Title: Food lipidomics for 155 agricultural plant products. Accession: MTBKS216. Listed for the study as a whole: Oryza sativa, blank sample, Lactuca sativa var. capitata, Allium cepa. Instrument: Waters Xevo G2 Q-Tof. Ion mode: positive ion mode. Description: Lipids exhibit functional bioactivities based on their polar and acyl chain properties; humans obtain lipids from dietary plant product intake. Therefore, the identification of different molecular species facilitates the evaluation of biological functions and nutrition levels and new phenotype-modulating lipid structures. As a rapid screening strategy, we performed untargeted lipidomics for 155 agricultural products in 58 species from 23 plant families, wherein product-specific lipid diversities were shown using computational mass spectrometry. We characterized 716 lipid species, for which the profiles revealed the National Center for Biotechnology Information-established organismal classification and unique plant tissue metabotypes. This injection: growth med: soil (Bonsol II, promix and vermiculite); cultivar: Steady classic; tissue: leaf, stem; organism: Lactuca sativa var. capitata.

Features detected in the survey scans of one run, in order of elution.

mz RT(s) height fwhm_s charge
566.3779 160 1.3e3 10 -
149.9287 160 5.6e2 27 -
328.3222 161 6.9e2 14 -
181.1199 162 1.6e3 6 -
193.1612 162 1.1e3 4 -
301.2205 162 6.3e2 5 -
182.1255 162 4.9e2 17 -
734.4712 162 4.9e2 6 -
611.4676 162 4.6e2 6 -
645.4193 163 1.1e3 6 -
617.4307 163 9.2e2 6 -
509.3632 163 7.5e2 7 -
181.1272 164 9.7e2 6 -
773.5236 164 7.3e2 8 -
147.9363 164 6.4e2 12 -
968.5829 164 5.5e2 10 -
786.4711 164 3.8e2 4 -
445.3022 164 3.6e2 8 -
568.4208 164 3.5e2 8 -
822.5341 165 7.4e2 4 -
975.5631 165 5.6e2 8 -
149.9357 165 4.7e2 10 -
704.5037 166 3.7e2 8 -
190.9630 167 9.9e2 6 -
491.3655 167 7.2e2 6 -
170.1293 167 6.7e2 9 -
802.5053 167 5.1e2 4 -
730.5101 169 6.2e2 4 -
391.2753 169 5.8e2 9 -
170.1328 169 4.7e2 9 -
149.9337 170 1.0e3 10 -
419.7789 170 5.6e2 7 -
420.7991 170 4.9e2 9 -
193.1630 170 1.1e3 3 -
830.5550 170 1.1e3 8 -
311.2373 170 1.1e3 6 -
567.4085 170 1.0e3 12 -
1073.2243 170 7.8e2 8 -
788.4846 170 4.4e2 5 -
227.1640 170 3.4e2 5 -
1072.9027 171 1.5e3 7 -
491.3416 171 1.5e3 7 -
175.1511 171 7.1e2 4 -
209.1525 171 6.3e2 10 -
691.5036 171 3.0e2 13 -
747.4689 172 8.4e2 5 -
349.2475 172 3.9e2 7 -
221.1550 173 1.1e3 6 -
434.2973 173 9.0e2 12 -
520.3573 173 7.1e2 13 -
432.7890 173 7.1e2 7 -
972.6169 173 4.4e2 6 -
412.7744 174 1.4e3 6 -
420.7740 174 1.1e3 9 -
181.1256 174 9.5e2 10 -
491.3569 174 8.8e2 7 -
147.9344 174 7.8e2 12 -
350.2647 174 7.1e2 6 -
827.5670 174 4.9e2 12 -
971.5848 174 3.4e2 5 -
350.2624 175 7.0e2 6 -
714.4973 175 4.1e2 7 -
970.6023 176 1.2e3 8 -
797.5545 176 7.4e2 6 -
424.7969 176 4.3e2 5 -
363.2773 176 3.7e2 11 -
810.5487 177 1.4e3 7 -
627.4634 177 1.4e3 6 1
830.5062 177 1.3e3 4 -
379.2699 177 1.1e3 7 -
613.4825 177 8.9e2 6 -
359.3198 177 8.3e2 4 -
820.5464 177 8.0e2 5 -
971.6246 177 5.7e2 10 -
814.5397 177 5.0e2 10 -
445.3132 177 4.7e2 6 -
609.4470 178 8.9e2 6 -
794.5543 178 8.2e2 5 -
566.3673 178 7.2e2 3 -
149.9293 178 5.5e2 4 -
799.5534 178 3.9e2 4 -
867.6002 178 3.8e2 7 -
782.5564 178 3.6e2 3 -
1009.6336 179 5.2e2 2 -
812.5679 179 5.1e2 16 -
822.5814 179 7.0e2 4 -
800.5277 179 3.1e2 4 -
794.5286 180 8.1e2 3 -
847.5713 180 5.4e2 6 -
844.5729 180 3.8e2 3 -
780.5166 181 8.2e2 2 -
1079.6953 181 3.6e2 3 -
760.4918 181 3.0e2 5 -
802.5170 181 4.7e2 5 -
847.5511 182 6.9e2 4 -
509.3630 182 6.6e2 5 -
712.4945 182 6.4e2 9 -
221.1506 182 5.2e2 4 -
420.7710 183 1.3e3 7 -
350.2646 183 1.2e3 7 2
184.0747 183 1.1e3 9 -
840.5322 183 6.7e2 10 -
761.5043 183 3.2e2 11 -
367.2668 183 3.0e2 6 -
778.5126 185 6.2e2 9 -
493.3717 185 6.1e2 8 -
171.1518 185 5.0e2 8 -
436.3374 185 4.6e2 8 -
822.5269 185 4.3e2 13 -
770.5180 185 4.0e2 15 -
688.4780 185 3.5e2 6 -
450.3559 187 1.1e3 8 -
251.1309 187 9.4e2 6 -
149.9338 187 8.3e2 20 -
788.5317 187 7.2e2 9 -
449.3369 187 5.3e2 8 -
411.7821 188 1.2e3 7 2
985.6730 188 1.1e3 10 -
791.5056 188 6.3e2 11 -
688.4934 188 5.3e2 9 -
191.0732 188 4.7e2 10 -
811.5774 190 6.3e2 9 -
790.5066 190 5.4e2 5 -
798.5564 191 1.4e3 25 1
824.5576 191 1.3e3 13 -
333.2600 191 1.3e3 5 -
338.2631 191 1.2e3 9 -
408.7705 191 1.1e3 5 -
582.4051 191 1.1e3 5 -
403.7675 191 7.8e2 5 -
754.4980 191 5.7e2 12 -
782.5368 191 5.6e2 16 -
773.5441 191 3.7e2 5 -
884.5724 192 7.8e2 5 -
392.7724 192 7.6e2 6 -
429.7970 192 6.6e2 13 -
1009.6442 192 3.9e2 5 -
612.4662 192 3.5e2 7 -
801.5335 192 3.5e2 10 -
409.2787 192 3.4e2 7 -
142.0277 194 1.2e3 11 -
829.5252 194 1.2e3 6 -
782.5208 194 1.2e3 9 -
402.2864 194 1.0e3 5 -
837.5597 194 8.1e2 5 -
844.5426 194 8.1e2 8 -
147.9338 194 7.4e2 14 -
861.4847 194 7.3e2 8 -
188.9599 194 6.8e2 44 -
393.2832 195 8.5e2 7 -
331.2692 195 8.1e2 6 -
350.2553 195 3.4e2 7 -
842.5971 195 3.3e2 13 -
712.4845 196 9.3e2 8 -
777.5389 196 4.1e2 12 -
1010.6608 196 3.3e2 9 -
828.5810 197 1.5e3 14 -
774.5616 197 1.4e3 10 1
791.5696 197 7.6e2 5 -
443.8117 197 5.4e2 8 -
949.6299 197 4.0e2 6 -
413.2815 197 3.3e2 5 -
714.5052 198 9.6e2 29 -
435.8059 198 7.0e2 6 -
170.1298 198 5.8e2 3 -
763.5204 198 4.2e2 12 -
853.5722 198 4.1e2 17 -
817.5624 198 3.7e2 9 -
814.5290 198 3.7e2 10 -
710.4683 198 3.2e2 9 -
691.5011 198 3.0e2 7 -
335.2613 198 4.9e2 7 -
589.4864 198 3.1e2 9 -
1009.6197 199 7.5e2 4 -
442.8048 199 5.0e2 10 -
802.5766 199 4.1e2 15 -
190.9583 200 9.5e2 8 -
799.5674 201 8.4e2 12 -
840.5186 201 7.9e2 13 -
405.2760 202 1.6e3 4 -
824.5967 202 1.5e3 8 -
409.7710 202 7.8e2 7 -
435.8173 202 3.6e2 5 -
587.4404 204 1.1e3 13 -
690.5041 204 9.7e2 21 1
876.5414 204 8.9e2 7 -
147.9311 204 7.2e2 23 -
986.6462 204 7.1e2 7 -
421.7898 204 5.9e2 10 -
781.5515 204 4.9e2 9 -
283.2091 206 1.2e3 8 -
414.3123 206 4.0e2 19 -
411.3034 208 1.4e3 16 -
135.1169 208 1.4e3 8 -
782.5675 208 5.2e2 9 -
477.3610 208 5.0e2 8 -
628.4829 210 8.1e2 8 -
812.5643 212 1.0e3 10 -
149.9267 216 4.8e2 16 -
412.2980 221 5.9e2 13 -
